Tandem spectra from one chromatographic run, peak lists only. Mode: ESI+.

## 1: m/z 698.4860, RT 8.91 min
698.489  100,
696.519  8,
309.284  5,
694.973  5,
696.013  4,
695.448  4,
307.262  4,
185.133  3,
369.232  3,
695.562  3,
696.448  3,
310.282  3,
283.262  2,
137.131  2,
125.130  2,
227.131  2,
364.748  2,
694.464  2,
284.257  2,
115.110  2,
245.162  2,
115.075  2,
301.229  2,
584.347  2,
243.190  2,
487.161  2,
489.287  2,
690.963  2

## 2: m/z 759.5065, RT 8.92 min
759.505  100,
756.024  15,
310.287  11,
757.538  10,
757.995  10,
175.102  9,
309.279  9,
756.590  8,
279.242  8,
756.477  8,
756.522  7,
307.262  6,
245.227  6,
349.235  6,
437.224  6,
312.154  6,
737.488  6,
201.022  5,
93.071  5,
305.144  5,
755.814  5,
708.440  5,
179.053  5,
275.174  5,
89.060  5,
117.096  5,
649.463  5,
757.440  5

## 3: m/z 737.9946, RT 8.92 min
737.999  100,
736.491  83,
735.504  43,
309.276  42,
307.263  38,
562.520  22,
118.090  17,
262.253  15,
734.502  15,
734.991  13,
282.288  11,
224.113  10,
487.828  10,
724.565  10,
735.446  10,
199.017  10,
735.254  10,
736.024  10,
513.337  9,
648.307  9,
734.624  9,
227.807  9,
310.287  9,
345.167  9,
657.975  9,
239.204  9,
289.215  9,
85.107  8

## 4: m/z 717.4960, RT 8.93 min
715.478  100,
715.986  65,
309.272  18,
714.458  18,
714.965  18,
117.091  11,
283.258  10,
715.683  9,
224.150  8,
714.526  8,
133.067  7,
255.162  7,
233.178  7,
368.234  7,
307.261  7,
300.313  7,
364.915  7,
635.488  7,
180.180  5,
282.283  5,
715.259  5,
131.070  5,
150.088  5,
714.344  5,
253.194  5,
309.222  5,
535.413  5,
660.250  5

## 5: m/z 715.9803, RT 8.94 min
715.977  100,
309.281  33,
713.484  24,
713.545  16,
714.476  16,
308.267  14,
109.098  14,
123.116  13,
713.967  13,
89.061  12,
323.257  11,
233.225  11,
115.100  10,
265.266  10,
307.258  10,
247.243  10,
326.297  10,
618.931  10,
233.180  9,
656.128  8,
713.417  8,
107.080  8,
483.271  8,
195.061  7,
712.452  7,
712.831  7,
93.070  7,
409.205  7

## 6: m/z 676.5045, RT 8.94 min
117.090  100,
115.112  59,
175.133  57,
233.174  45,
173.154  33,
310.296  15,
674.494  15,
673.435  13,
174.152  13,
674.949  12,
673.480  12,
307.267  11,
282.278  10,
184.075  9,
231.195  9,
291.212  9,
672.777  9,
309.278  9,
205.049  8,
355.135  8,
177.107  8,
273.210  8,
672.971  8,
510.339  7,
176.135  7,
674.616  7,
157.131  7,
263.226  7

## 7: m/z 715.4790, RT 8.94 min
715.479  100,
307.260  29,
309.275  26,
713.001  19,
279.192  11,
243.178  11,
713.452  10,
117.089  10,
713.542  10,
713.977  10,
712.533  10,
712.025  9,
133.091  9,
310.285  8,
648.090  7,
711.540  7,
263.227  7,
115.107  7,
204.148  7,
339.202  7,
621.410  7,
647.431  7,
705.539  6,
578.357  6,
285.007  6,
357.243  6,
405.055  6,
108.086  6

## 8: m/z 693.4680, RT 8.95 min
693.463  100,
691.498  33,
309.272  22,
310.280  18,
190.905  16,
185.133  15,
255.153  11,
397.015  11,
638.109  11,
141.136  10,
307.261  10,
663.502  10,
690.904  10,
273.088  10,
308.271  10,
691.961  10,
118.083  10,
181.116  10,
215.144  10,
323.107  9,
362.239  9,
659.416  9,
153.131  9,
203.168  9,
354.262  9,
377.108  9,
380.751  9

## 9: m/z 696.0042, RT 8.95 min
693.463  100,
693.966  73,
694.466  48,
696.005  26,
693.568  20,
173.156  17,
214.156  16,
307.263  13,
309.285  10,
692.305  9,
694.112  9,
101.094  9,
692.817  8,
283.254  8,
692.942  8,
661.153  8,
349.228  8,
368.358  7,
375.219  7,
692.741  7,
251.189  6,
309.257  6,
693.125  6,
186.137  6,
246.131  6,
691.659  6,
693.655  6

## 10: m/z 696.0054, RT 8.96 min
693.462  100,
693.964  77,
694.462  36,
309.282  23,
693.561  15,
692.962  11,
323.255  10,
310.290  10,
243.216  10,
121.102  10,
692.427  10,
173.154  9,
311.287  9,
190.886  9,
236.993  8,
300.221  8,
481.246  8,
681.598  8,
307.265  7,
616.471  7,
149.088  7,
408.690  7,
538.998  7,
143.080  7,
559.390  7,
645.466  6

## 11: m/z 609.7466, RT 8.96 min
609.746  100,
607.384  18,
542.628  15,
305.140  13,
157.118  12,
233.194  10,
439.920  10,
136.116  10,
253.153  10,
155.077  9,
121.041  9,
607.538  9,
255.066  9,
377.348  9,
439.113  8,
293.111  8,
359.258  8,
97.096  7,
212.161  7,
604.070  7,
607.912  7,
226.167  7,
269.217  7,
409.268  7,
441.222  7,
451.303  7,
222.177  7,
264.126  7

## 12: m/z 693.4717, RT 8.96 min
691.488  100,
190.901  76,
243.172  75,
283.263  56,
690.497  53,
231.199  37,
115.110  32,
323.259  32,
214.160  30,
310.283  28,
83.088  27,
89.058  27,
95.085  27,
215.147  27,
117.089  26,
475.349  25,
227.129  25,
652.208  24,
272.697  23,
279.230  23,
522.596  23,
555.351  23,
177.114  22,
367.359  22,
236.234  21,
327.150  21

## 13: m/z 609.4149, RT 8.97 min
609.411  100,
607.406  15,
589.536  15,
588.582  12,
606.398  10,
588.524  9,
328.329  8,
607.289  8,
260.245  7,
405.351  7,
115.960  7,
602.428  7,
371.240  7,
267.175  6,
368.350  6,
392.675  6,
447.321  6,
164.922  5,
511.380  5,
570.541  5,
79.055  5,
216.151  5,
606.308  5,
99.083  5,
311.214  5,
450.294  5,
562.930  5,
607.888  5

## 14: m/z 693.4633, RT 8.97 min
693.470  100,
691.515  19,
307.259  19,
309.277  17,
115.110  12,
684.390  11,
190.916  10,
367.353  10,
691.480  9,
173.150  9,
214.192  9,
577.809  9,
649.475  9,
690.439  9,
187.076  8,
233.182  8,
688.538  8,
133.086  8,
176.157  7,
375.193  7,
176.129  7,
189.064  7,
203.187  7,
689.501  7,
308.285  7,
325.185  7

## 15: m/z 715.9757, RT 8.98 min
715.977  100,
309.280  61,
714.459  47,
283.261  27,
713.504  19,
263.233  18,
115.077  13,
145.057  13,
199.128  13,
712.498  13,
135.116  13,
307.257  13,
81.032  12,
237.160  12,
309.313  12,
712.462  12,
713.904  12,
713.448  12,
713.549  12,
116.115  11,
621.154  11,
387.029  11,
678.603  11,
195.146  10,
271.162  10,
411.265  10,
166.125  9,
233.162  9

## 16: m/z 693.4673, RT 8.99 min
693.466  100,
309.280  17,
690.475  13,
691.457  13,
173.150  12,
691.957  12,
691.503  12,
690.989  11,
323.256  10,
673.464  9,
307.263  8,
263.251  7,
169.125  6,
137.058  6,
485.372  6,
690.603  6,
163.116  6,
192.116  6,
353.212  6,
83.088  6,
367.119  6,
690.323  6,
690.939  6,
109.100  6,
416.938  5,
566.558  5,
247.159  5,
640.415  5

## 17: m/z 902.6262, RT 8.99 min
902.625  100,
309.280  15,
899.578  12,
899.636  7,
590.395  6,
736.483  6,
899.933  6,
820.540  6,
233.178  5,
411.119  5,
737.510  5,
851.222  5,
900.587  5,
310.277  5,
121.096  5,
365.343  4,
533.389  4,
817.037  4,
898.884  4,
273.185  4,
315.280  4,
662.260  4,
837.521  4,
890.616  4,
321.268  4,
478.764  4,
774.740  4,
900.073  4

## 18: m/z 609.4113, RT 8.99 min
609.406  100,
607.910  16,
606.376  13,
607.436  11,
575.695  11,
331.235  11,
461.256  11,
539.468  10,
214.141  10,
586.070  9,
87.044  9,
328.316  8,
357.258  8,
109.101  8,
588.546  8,
606.502  8,
81.069  8,
186.116  8,
557.299  8,
416.183  7,
420.245  7,
99.081  7,
154.060  7,
351.176  7,
521.280  7,
177.105  7,
516.358  7,
607.263  7

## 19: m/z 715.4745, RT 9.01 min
715.475  100,
309.279  22,
712.991  17,
712.519  15,
713.501  15,
711.973  13,
151.149  13,
175.131  13,
703.457  13,
289.253  12,
299.057  12,
121.096  12,
712.563  12,
123.123  11,
713.448  11,
243.170  11,
711.866  11,
310.269  10,
713.973  10,
599.425  10,
157.087  9,
277.168  9,
339.321  9,
713.156  9,
221.159  9,
143.105  9,
459.257  9,
469.293  9

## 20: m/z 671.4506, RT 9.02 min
671.460  100,
668.461  20,
309.278  19,
669.449  17,
444.272  15,
233.151  14,
669.316  12,
307.279  10,
235.154  10,
306.084  9,
659.373  9,
667.952  9,
404.350  9,
435.263  9,
668.997  9,
121.102  9,
280.266  8,
668.675  8,
171.109  7,
192.108  7,
502.275  7,
585.872  7,
632.466  7,
123.040  7,
175.127  7,
391.037  7,
647.936  7,
172.082  7

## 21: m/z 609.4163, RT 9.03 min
609.411  100,
607.393  14,
606.433  11,
175.130  9,
606.890  7,
81.066  6,
304.126  6,
607.908  6,
316.302  5,
267.177  5,
108.088  5,
327.139  5,
247.827  5,
505.334  5,
166.130  4,
349.186  4,
176.131  4,
191.025  4,
285.109  4,
513.958  4,
204.159  4,
301.068  4,
393.106  4,
589.539  4,
198.969  4,
311.271  4,
550.234  4,
133.106  4

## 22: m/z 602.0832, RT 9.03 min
411.365  100,
412.371  29,
387.233  16,
117.090  13,
292.222  12,
317.172  11,
599.410  11,
599.763  10,
244.166  10,
81.030  9,
175.133  9,
273.178  9,
413.368  9,
600.424  8,
318.179  8,
452.749  8,
173.078  8,
412.333  7,
315.165  7,
324.898  7,
495.308  7,
121.100  7,
303.203  7,
215.142  6,
272.187  6,
516.360  6,
599.329  6,
248.166  6

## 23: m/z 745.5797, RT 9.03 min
745.579  100,
743.568  14,
742.509  8,
309.281  8,
743.432  8,
743.006  7,
729.503  7,
549.356  7,
742.003  6,
743.511  6,
743.973  6,
368.367  5,
467.246  5,
234.837  5,
716.434  5,
108.087  4,
177.153  4,
541.303  4,
211.130  4,
309.173  4,
699.974  4,
222.161  4,
327.200  4,
446.768  4,
481.239  4,
167.104  4,
324.293  4,
441.273  4

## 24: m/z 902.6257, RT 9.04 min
902.621  100,
899.621  11,
900.679  10,
737.502  8,
899.696  7,
899.923  6,
900.636  6,
817.552  5,
115.084  5,
901.075  5,
309.276  5,
169.197  4,
738.500  4,
505.349  4,
720.512  4,
788.529  4,
891.959  4,
278.105  4,
343.224  4,
824.559  4,
79.056  4,
163.908  4,
466.252  4,
699.452  4,
728.373  4,
791.540  4,
799.979  4,
814.530  4

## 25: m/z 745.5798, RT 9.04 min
745.580  100,
743.570  22,
743.488  13,
309.279  10,
742.001  8,
357.224  7,
310.316  6,
307.257  6,
186.126  6,
323.258  6,
193.086  5,
169.011  5,
743.750  5,
627.352  5,
736.988  5,
743.007  5,
662.975  4,
292.231  4,
378.714  4,
89.064  4,
342.759  4,
723.121  4,
233.178  4,
239.171  4,
273.196  4,
101.095  4,
116.075  4,
286.795  4

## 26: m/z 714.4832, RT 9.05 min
714.477  100,
309.276  34,
711.475  29,
712.005  29,
712.955  28,
137.108  25,
712.513  25,
215.129  23,
711.520  22,
329.149  21,
218.089  21,
115.113  20,
305.255  20,
712.571  20,
101.095  19,
101.056  18,
218.133  18,
262.181  18,
111.116  18,
466.325  17,
679.436  17,
231.755  16,
692.805  16,
103.041  16,
217.183  16,
415.291  16,
243.184  15,
341.264  15

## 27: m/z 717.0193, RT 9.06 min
715.480  100,
714.967  88,
714.472  60,
173.153  22,
309.277  22,
233.177  17,
243.174  17,
185.135  14,
214.156  14,
714.347  12,
117.090  11,
713.492  11,
110.104  11,
301.719  10,
545.421  9,
101.095  8,
175.132  8,
272.197  8,
253.147  8,
354.191  8,
579.011  8,
647.202  8,
602.345  7,
84.049  7,
190.905  7,
403.203  7,
715.111  7,
233.226  7

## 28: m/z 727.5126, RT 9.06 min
727.509  100,
117.088  32,
724.471  26,
307.260  26,
724.987  18,
725.031  18,
725.505  17,
326.078  16,
725.386  16,
725.551  15,
693.994  15,
95.091  15,
255.278  14,
284.286  14,
323.277  14,
142.094  13,
725.603  13,
357.344  13,
466.912  13,
515.310  13,
655.004  13,
723.581  12,
115.078  12,
301.682  12,
724.530  11,
291.233  11,
355.208  11,
630.012  11

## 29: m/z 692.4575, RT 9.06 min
692.460  100,
309.274  40,
323.260  25,
117.090  21,
690.495  20,
689.484  19,
690.471  19,
145.119  19,
425.287  17,
688.978  17,
175.131  16,
215.109  14,
234.151  14,
647.642  14,
525.298  14,
689.690  13,
301.208  12,
117.069  12,
136.113  12,
659.353  12,
308.119  11,
353.191  11,
371.248  11,
438.486  11,
529.365  11,
215.173  11,
672.495  11,
173.066  10

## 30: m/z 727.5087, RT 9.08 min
727.509  100,
725.029  8,
724.484  8,
723.464  6,
175.130  6,
725.549  5,
725.510  5,
171.108  5,
309.268  4,
133.091  4,
241.251  4,
365.208  3,
309.287  3,
81.033  3,
322.702  3,
89.067  3,
310.284  3,
289.163  3,
699.982  3,
723.852  3,
724.582  3,
117.089  3,
396.373  3,
96.089  3,
553.372  3,
587.367  3,
227.051  3,
250.191  3

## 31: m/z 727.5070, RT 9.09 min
727.508  100,
725.537  8,
309.276  5,
117.091  5,
724.503  5,
311.290  3,
723.804  3,
724.981  3,
725.987  3,
397.231  3,
243.174  3,
723.455  3,
723.970  3,
701.896  3,
173.151  3,
175.135  2,
725.038  2,
425.296  2,
504.346  2,
664.584  2,
101.097  2,
157.116  2,
244.171  2,
549.463  2,
651.392  2,
312.816  2,
233.217  2,
724.640  2

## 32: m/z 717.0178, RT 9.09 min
214.154  100,
714.973  85,
714.471  61,
173.153  53,
243.175  49,
715.467  42,
185.134  36,
117.088  31,
115.112  27,
101.098  26,
231.197  26,
81.030  24,
715.507  21,
159.140  19,
347.274  17,
175.139  16,
371.244  16,
369.263  15,
261.115  13,
309.279  13,
177.050  12,
272.199  12,
335.287  12,
485.346  11,
667.467  11,
291.219  11,
395.226  11,
402.252  11

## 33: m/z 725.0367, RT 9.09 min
722.489  100,
546.520  73,
117.094  72,
722.569  68,
115.111  63,
723.007  61,
725.035  57,
721.556  53,
272.189  49,
357.356  49,
723.479  49,
273.864  48,
723.051  46,
367.277  43,
175.134  42,
111.123  41,
233.182  41,
243.175  40,
309.282  40,
235.159  39,
249.836  38,
532.807  38,
646.957  38,
470.687  36,
461.286  32,
562.379  32,
378.775  31,
675.460  31

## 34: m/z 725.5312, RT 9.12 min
721.989  100,
723.554  75,
723.474  72,
283.266  69,
722.434  56,
87.043  53,
721.503  52,
722.484  52,
214.152  49,
221.100  49,
215.153  47,
546.537  44,
137.105  41,
545.980  41,
722.541  40,
173.153  39,
272.704  39,
262.245  38,
685.431  38,
79.059  36,
679.470  36,
101.093  35,
466.390  34,
557.319  34,
206.145  33,
722.811  33,
723.982  33,
271.140  32

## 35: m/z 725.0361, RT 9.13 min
722.479  100,
725.033  86,
721.486  82,
721.540  78,
723.485  64,
145.103  37,
337.202  37,
721.972  37,
115.077  36,
722.555  36,
675.494  31,
717.034  30,
456.012  29,
214.151  28,
374.745  27,
87.047  25,
310.283  25,
483.754  25,
671.448  25,
187.949  24,
211.147  24,
411.268  24,
722.980  24

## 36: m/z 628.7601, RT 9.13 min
628.761  100,
626.913  18,
182.073  11,
306.210  11,
215.146  10,
137.111  10,
193.081  10,
330.735  10,
443.313  10,
93.070  9,
286.814  9,
351.269  9,
117.092  9,
185.117  9,
191.906  9,
243.156  9,
158.100  8,
173.097  8,
261.217  8,
343.338  8,
457.005  8,
524.362  8,
519.270  8,
204.090  8,
315.147  8,
571.364  8,
251.188  7,
217.109  7

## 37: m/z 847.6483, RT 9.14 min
847.648  100,
845.560  14,
845.643  13,
845.047  9,
844.043  9,
117.090  7,
844.566  6,
811.043  5,
843.634  5,
119.080  5,
811.321  5,
349.720  5,
166.133  4,
309.273  4,
520.281  4,
810.744  4,
823.685  4,
844.195  4,
762.444  4,
843.864  4,
123.049  4,
416.308  4,
621.208  4,
821.085  4,
829.482  4,
844.632  4,
661.528  4,
767.000  4

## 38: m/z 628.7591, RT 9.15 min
628.759  100,
190.904  13,
393.979  12,
204.158  9,
626.942  9,
270.146  8,
304.190  7,
200.121  7,
222.124  7,
115.075  7,
587.459  7,
197.195  6,
311.147  6,
625.419  6,
206.112  6,
209.225  6,
215.170  6,
223.131  6,
248.166  6,
250.910  6,
365.160  6,
626.305  6,
231.120  6,
323.190  6,
558.022  6,
626.369  6,
274.171  6,
292.223  6

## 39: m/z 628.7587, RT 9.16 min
628.764  100,
626.418  16,
429.277  15,
626.932  13,
530.739  12,
625.031  11,
244.171  10,
343.160  10,
349.263  9,
625.520  9,
185.121  9,
445.260  8,
137.111  8,
305.871  8,
624.933  8,
253.271  7,
265.205  7,
349.173  7,
540.417  7,
544.486  7,
626.525  7,
118.106  7,
389.244  7,
467.813  7,
115.074  6,
238.108  6,
243.154  6,
371.244  6

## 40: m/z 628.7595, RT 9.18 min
628.757  100,
117.090  18,
626.417  16,
626.919  13,
244.168  12,
101.102  11,
625.599  10,
190.903  9,
466.524  9,
615.870  9,
319.193  9,
186.123  8,
212.145  8,
429.282  8,
607.560  8,
173.084  8,
285.962  8,
378.201  7,
385.160  7,
421.948  7,
561.364  7,
625.730  7,
209.126  7,
283.245  7,
247.053  7,
317.944  7,
443.254  7,
576.046  7

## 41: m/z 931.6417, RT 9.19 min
931.641  100,
929.668  14,
848.570  10,
283.296  8,
848.061  7,
217.100  7,
929.171  7,
619.429  6,
847.056  6,
851.555  6,
928.176  6,
928.661  6,
930.074  6,
81.041  5,
179.106  5,
873.710  5,
929.558  5,
186.123  5,
844.057  5,
883.567  5,
561.362  5,
697.399  5,
928.432  5,
283.125  5,
346.200  5,
548.152  5,
847.555  5,
849.067  5

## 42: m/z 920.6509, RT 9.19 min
916.622  100,
917.122  96,
918.128  44,
186.122  29,
157.103  26,
273.188  25,
309.278  22,
917.622  20,
505.326  19,
789.981  19,
244.167  19,
274.186  19,
825.565  19,
115.077  17,
205.038  17,
117.091  16,
283.125  16,
917.544  16,
654.368  15,
243.156  15,
842.559  15,
916.132  14,
860.550  14,
199.143  14,
571.852  14,
894.610  14,
913.520  13,
93.070  13

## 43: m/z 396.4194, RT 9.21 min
396.424  100,
85.101  12,
162.904  7,
116.058  6,
394.211  6,
227.085  6,
271.936  6,
188.081  6,
191.177  6,
165.177  5,
337.222  5,
173.108  5,
352.396  5,
263.238  4,
123.113  4,
106.065  4,
256.261  4,
307.865  4

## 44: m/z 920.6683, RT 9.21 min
917.126  100,
916.628  46,
918.125  31,
117.096  28,
273.187  24,
917.631  23,
233.170  15,
360.252  14,
447.305  14,
115.076  14,
790.995  13,
795.545  13,
302.713  12,
307.257  11,
737.509  11,
680.474  10,
199.134  10,
272.177  10,
863.268  10,
244.162  9,
675.426  9,
874.110  9,
905.548  9,
369.753  9,
635.926  9,
666.910  9,
793.533  9,
851.567  9

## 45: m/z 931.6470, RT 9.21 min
931.645  100,
929.662  15,
927.635  11,
850.546  9,
768.503  9,
863.569  8,
257.171  7,
475.835  7,
801.572  7,
848.094  7,
850.979  7,
929.729  7,
628.870  7,
857.344  7,
87.045  6,
579.708  6,
791.729  6,
913.954  6,
99.083  6,
272.162  6,
302.204  6,
330.022  6,
615.473  6,
928.593  6,
924.601  6,
927.579  6,
929.603  6,
199.135  6

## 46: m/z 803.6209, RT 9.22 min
803.620  100,
801.617  29,
801.534  22,
801.044  9,
325.275  9,
802.000  9,
802.041  7,
665.424  7,
800.531  7,
801.413  7,
309.278  6,
175.165  6,
388.285  6,
367.450  6,
533.256  6,
341.239  6,
305.874  5,
443.052  5,
492.017  5,
543.390  5,
644.399  5,
81.034  5,
159.134  5,
185.158  5,
799.467  5,
799.999  5,
800.700  5,
102.056  5

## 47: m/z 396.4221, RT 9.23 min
396.421  100,
111.131  14,
129.069  9,
168.029  9,
214.170  8,
125.087  7,
133.100  7,
302.283  7,
382.406  7,
109.100  7,
126.135  7,
156.140  6,
120.090  6,
179.177  6,
293.082  6,
299.295  6,
377.320  6,
159.120  6,
394.155  6,
153.054  6,
156.078  6,
330.207  6,
142.080  5,
147.112  5,
172.162  5,
284.295  5

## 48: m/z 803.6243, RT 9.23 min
803.626  100,
309.283  12,
800.008  12,
801.519  12,
758.020  8,
801.059  8,
801.597  8,
794.901  7,
802.057  7,
215.143  6,
266.145  6,
525.339  6,
115.074  6,
351.234  6,
603.768  6,
800.476  6,
757.514  6,
244.167  5,
363.243  5,
526.012  5,
730.029  5,
770.147  5,
186.124  5,
342.343  5,
365.762  5,
385.245  5,
579.326  5,
799.829  5

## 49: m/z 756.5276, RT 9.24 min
756.526  100,
307.266  19,
754.454  15,
753.484  13,
438.300  12,
753.586  11,
223.138  11,
746.444  11,
669.493  11,
750.566  11,
455.232  10,
323.146  9,
327.145  9,
472.264  9,
746.606  9,
525.417  8,
209.080  8,
253.040  8,
305.292  8,
341.024  8,
305.255  7,
389.260  7,
573.349  7,
753.286  7,
161.127  7,
197.084  7,
748.483  7,
232.174  7

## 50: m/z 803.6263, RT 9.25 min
803.627  100,
801.602  11,
802.025  11,
175.134  10,
801.561  9,
346.243  8,
635.464  8,
801.035  7,
545.347  7,
345.260  7,
698.478  7,
273.861  6,
291.208  6,
329.204  6,
137.105  6,
697.478  6,
309.281  6,
669.457  6,
224.170  6,
520.309  6,
800.160  6,
348.210  5,
438.290  5,
139.115  5,
455.287  5,
795.520  5,
720.001  5,
115.078  5

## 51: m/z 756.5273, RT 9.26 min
756.531  100,
214.157  11,
754.562  11,
754.999  8,
754.042  7,
753.498  6,
752.519  6,
753.592  6,
753.445  5,
173.153  5,
746.569  5,
752.422  5,
702.150  5,
754.616  5,
669.461  4,
204.160  4,
735.299  4,
103.075  4,
485.847  4,
680.373  4,
309.298  4,
133.070  3,
242.193  3,
233.189  3,
742.832  3,
753.286  3,
227.197  3,
325.211  3
